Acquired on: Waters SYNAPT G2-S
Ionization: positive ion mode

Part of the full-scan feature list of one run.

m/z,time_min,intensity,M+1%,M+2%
215.123,13.77,6.7e2,-,-
128.112,13.77,6.4e2,-,-
789.636,13.77,5.8e2,-,-
548.944,13.77,5.5e2,-,-
548.443,13.77,4.8e2,-,-
243.134,13.77,4.8e2,-,-
137.958,13.77,4.4e2,-,-
790.620,13.77,3.7e2,-,-
170.091,13.80,8.1e2,-,-
295.202,13.80,5.6e2,-,-
220.153,13.80,5.0e2,-,-
341.199,13.80,4.1e2,-,-
81.038,13.80,3.5e2,-,-
147.074,13.80,3.1e2,-,-
313.275,13.84,6.2e2,-,-
229.117,13.84,5.5e2,-,-
232.154,13.84,4.7e2,-,-
705.547,13.84,4.5e2,-,-
592.238,13.84,3.7e2,-,-
538.177,13.84,3.5e2,-,-
211.140,13.84,3.3e2,-,-
476.181,13.84,3.1e2,-,-
95.054,13.87,9.4e2,-,-
279.159,13.87,7.3e2,-,-
537.181,13.87,5.2e2,-,-
703.482,13.87,5.0e2,-,-
752.602,13.87,4.8e2,-,-
411.317,13.87,4.4e2,-,-
391.288,13.87,4.0e2,-,-
145.949,13.87,3.6e2,-,-
615.472,13.87,3.5e2,-,-
703.573,13.90,9.0e2,-,-
823.351,13.90,6.9e2,-,-
113.064,13.90,6.7e2,-,-
365.208,13.90,6.7e2,-,-
118.059,13.90,5.4e2,-,-
752.624,13.90,4.2e2,-,-
215.100,13.90,4.1e2,-,-
707.525,13.90,3.4e2,-,-
308.209,13.90,3.0e2,-,-
192.086,13.90,2.6e2,-,-
94.058,13.90,2.1e2,-,-
191.125,13.94,8.2e2,-,-
147.061,13.94,7.2e2,-,-
654.627,13.94,5.9e2,-,-
707.508,13.94,5.7e2,-,-
216.122,13.94,5.6e2,-,-
745.621,13.94,5.2e2,-,-
399.332,13.94,5.0e2,-,-
761.609,13.94,4.7e2,-,-
712.636,13.94,4.3e2,-,-
740.669,13.94,3.8e2,-,-
484.270,13.94,3.8e2,-,-
745.573,13.94,3.6e2,-,-
138.061,13.94,2.8e2,-,-
233.148,13.99,6.6e2,-,-
677.498,13.99,5.6e2,-,-
183.109,13.99,5.4e2,-,-
152.096,13.99,5.0e2,-,-
123.070,13.99,4.5e2,-,-
172.129,13.99,4.2e2,-,-
141.006,13.99,3.0e2,-,-
258.145,13.99,2.9e2,-,-
668.642,13.99,2.5e2,-,-
790.637,13.99,2.4e2,-,-
194.087,13.99,2.1e2,-,-
193.104,14.03,7.2e2,-,-
221.148,14.03,5.2e2,-,-
154.091,14.03,4.9e2,-,-
721.536,14.03,4.7e2,-,-
697.681,14.03,4.5e2,-,-
283.263,14.03,4.2e2,-,-
275.163,14.03,4.0e2,-,-
159.061,14.03,3.9e2,-,-
281.052,14.03,3.8e2,-,-
245.150,14.03,3.6e2,-,-
698.617,14.06,7.6e2,71,-
231.133,14.06,7.4e2,-,-
704.583,14.06,5.5e2,-,-
701.563,14.06,2.8e2,-,-
165.071,14.09,5.6e2,-,-
722.581,14.09,5.0e2,-,-
166.128,14.09,4.9e2,-,-
675.538,14.09,4.0e2,-,-
718.593,14.09,4.0e2,-,-
752.101,14.09,3.7e2,-,-
203.100,14.09,2.8e2,-,-
696.675,14.13,8.9e2,-,-
763.574,14.13,5.2e2,-,-
523.485,14.13,4.9e2,-,-
313.215,14.13,4.0e2,-,-
721.557,14.13,3.9e2,-,-
716.581,14.13,3.2e2,-,-
371.230,14.13,2.9e2,-,-
846.680,14.16,6.7e2,-,-
570.438,14.16,5.2e2,-,-
469.361,14.16,4.8e2,-,-
749.583,14.16,4.0e2,-,-
351.101,14.16,4.0e2,-,-
122.958,14.16,3.7e2,-,-
180.109,14.16,3.6e2,-,-
169.105,14.16,2.4e2,-,-
365.210,14.22,7.2e2,-,-
312.326,14.22,5.3e2,-,-
663.487,14.22,5.3e2,-,-
609.376,14.22,4.4e2,-,-
607.379,14.22,3.9e2,-,-
670.584,14.22,3.7e2,-,-
295.205,14.22,3.2e2,-,-
579.347,14.22,3.1e2,-,-
355.074,14.24,7.6e2,-,-
469.339,14.24,6.0e2,-,-
627.242,14.24,5.7e2,-,-
577.224,14.24,5.5e2,-,-
975.803,14.24,4.3e2,-,-
203.125,14.24,4.1e2,-,-
387.142,14.24,3.8e2,-,-
677.457,14.24,3.4e2,-,-
427.311,14.24,3.4e2,-,-
759.580,14.24,3.2e2,-,-
213.108,14.24,3.2e2,-,-
176.113,14.24,2.7e2,-,-
551.518,14.27,8.1e2,-,-
745.565,14.27,5.9e2,-,-
214.250,14.27,5.4e2,-,-
731.554,14.27,5.3e2,-,-
625.489,14.27,5.2e2,-,-
427.289,14.27,5.2e2,-,-
694.058,14.27,4.7e2,-,-
250.176,14.27,4.5e2,-,-
889.786,14.27,3.9e2,-,-
396.217,14.27,2.8e2,-,-
734.559,14.29,8.5e2,-,-
704.574,14.29,6.1e2,-,-
664.538,14.29,4.6e2,-,-
717.530,14.29,4.5e2,-,-
745.621,14.29,3.7e2,-,-
114.085,14.29,3.4e2,-,-
245.115,14.29,3.3e2,-,-
369.355,14.29,3.2e2,-,-
150.061,14.29,2.6e2,-,-
507.274,14.29,2.4e2,-,-
435.377,14.31,8.8e2,-,-
677.489,14.31,6.7e2,-,-
429.306,14.31,6.6e2,-,-
785.306,14.31,5.4e2,-,-
689.501,14.31,5.3e2,-,-
906.764,14.31,5.0e2,-,-
455.343,14.31,4.9e2,-,-
707.536,14.31,4.4e2,-,-
613.077,14.31,4.2e2,-,-
635.410,14.31,4.1e2,-,-
68.042,14.31,3.8e2,-,-
371.108,14.31,3.6e2,-,-
194.110,14.31,3.6e2,-,-
402.364,14.31,3.3e2,-,-
566.334,14.31,3.1e2,-,-
122.090,14.31,3.1e2,-,-
311.295,14.31,2.6e2,-,-
485.316,14.34,8.2e2,-,-
775.613,14.34,6.7e2,-,-
703.513,14.34,5.9e2,-,-
841.325,14.34,4.1e2,-,-
457.356,14.34,4.1e2,-,-
523.489,14.34,4.0e2,-,-
350.256,14.34,3.9e2,-,-
593.365,14.34,3.8e2,-,-
649.503,14.34,3.5e2,-,-
274.872,14.34,2.3e2,-,-
747.576,14.37,9.1e2,69,-
385.276,14.37,9.0e2,-,-
229.138,14.37,7.3e2,-,-
216.833,14.37,7.2e2,-,-
678.500,14.37,7.0e2,-,-
284.239,14.37,6.6e2,-,-
693.553,14.37,6.6e2,-,-
200.859,14.37,6.6e2,-,-
691.529,14.37,5.8e2,-,-
232.808,14.37,5.7e2,-,-
106.944,14.37,5.6e2,-,-
949.775,14.37,4.9e2,-,-
577.462,14.37,4.9e2,-,-
378.906,14.37,4.3e2,-,-
459.286,14.37,4.2e2,-,-
790.636,14.37,4.1e2,-,-
705.495,14.37,4.0e2,-,-
490.222,14.37,3.9e2,-,-
174.934,14.37,3.7e2,-,-
850.283,14.37,3.6e2,-,-
164.124,14.37,3.0e2,-,-
637.418,14.37,2.4e2,-,-
122.918,14.42,8.0e2,-,-
762.604,14.42,7.5e2,-,-
905.761,14.42,6.9e2,-,-
258.898,14.42,6.6e2,-,-
479.282,14.42,4.2e2,-,-
746.570,14.42,4.0e2,-,-
268.850,14.42,3.8e2,-,-
871.216,14.42,3.8e2,-,-
81.037,14.42,2.3e2,-,-
242.925,14.44,6.8e2,-,-
773.551,14.44,5.4e2,-,-
365.207,14.44,4.5e2,-,-
351.104,14.44,4.5e2,-,-
381.182,14.44,4.5e2,-,-
949.789,14.44,4.4e2,-,-
226.948,14.44,4.1e2,-,-
603.540,14.44,4.1e2,-,-
702.524,14.44,4.0e2,-,-
717.540,14.44,3.9e2,-,-
203.100,14.44,3.6e2,-,-
706.533,14.46,8.8e2,-,-
194.114,14.46,6.9e2,-,-
677.502,14.46,6.2e2,-,-
610.202,14.46,5.8e2,-,-
218.151,14.46,5.6e2,-,-
637.429,14.46,5.2e2,-,-
233.072,14.46,4.9e2,-,-
128.112,14.46,4.1e2,-,-
649.467,14.46,3.9e2,-,-
158.091,14.46,3.4e2,-,-
757.567,14.49,4.5e2,-,-
621.396,14.51,8.0e2,-,-
668.642,14.51,6.7e2,-,-
636.014,14.51,6.1e2,-,-
273.167,14.51,5.2e2,-,-
181.140,14.51,5.1e2,-,-
146.992,14.51,4.1e2,-,-
327.202,14.51,3.6e2,-,-
154.093,14.51,3.5e2,-,-
122.089,14.51,2.8e2,-,-
100.503,14.55,7.5e2,-,-
321.317,14.55,5.1e2,-,-
118.079,14.55,5.0e2,-,-
156.037,14.55,4.6e2,-,-
112.089,14.55,4.5e2,-,-
166.129,14.55,3.4e2,-,-
143.975,14.58,9.5e2,-,-
69.986,14.58,7.6e2,-,-
133.968,14.58,4.2e2,-,-
88.995,14.58,4.1e2,-,-
283.078,14.58,3.6e2,-,-
178.130,14.58,3.5e2,-,-
87.997,14.64,9.1e2,-,-
246.862,14.64,8.3e2,-,-
243.884,14.64,7.3e2,-,-
186.999,14.64,6.7e2,-,-
138.966,14.64,6.4e2,-,-
96.965,14.64,5.6e2,-,-
503.216,14.64,5.6e2,-,-
140.956,14.64,5.5e2,-,-
98.980,14.64,4.6e2,-,-
519.192,14.64,3.7e2,-,-
166.092,14.64,2.7e2,-,-
125.958,14.67,5.3e2,-,-
99.952,14.67,4.6e2,-,-
93.967,14.67,4.4e2,-,-
313.907,14.70,2.9e2,-,-
135.965,14.76,2.7e2,-,-
135.920,14.76,2.3e2,-,-
221.893,14.76,1.8e2,-,-
219.894,14.79,3.5e2,-,-
133.924,14.79,3.3e2,-,-
272.878,14.79,2.0e2,-,-
133.921,14.87,7.9e2,-,-
160.944,14.89,5.0e2,-,-
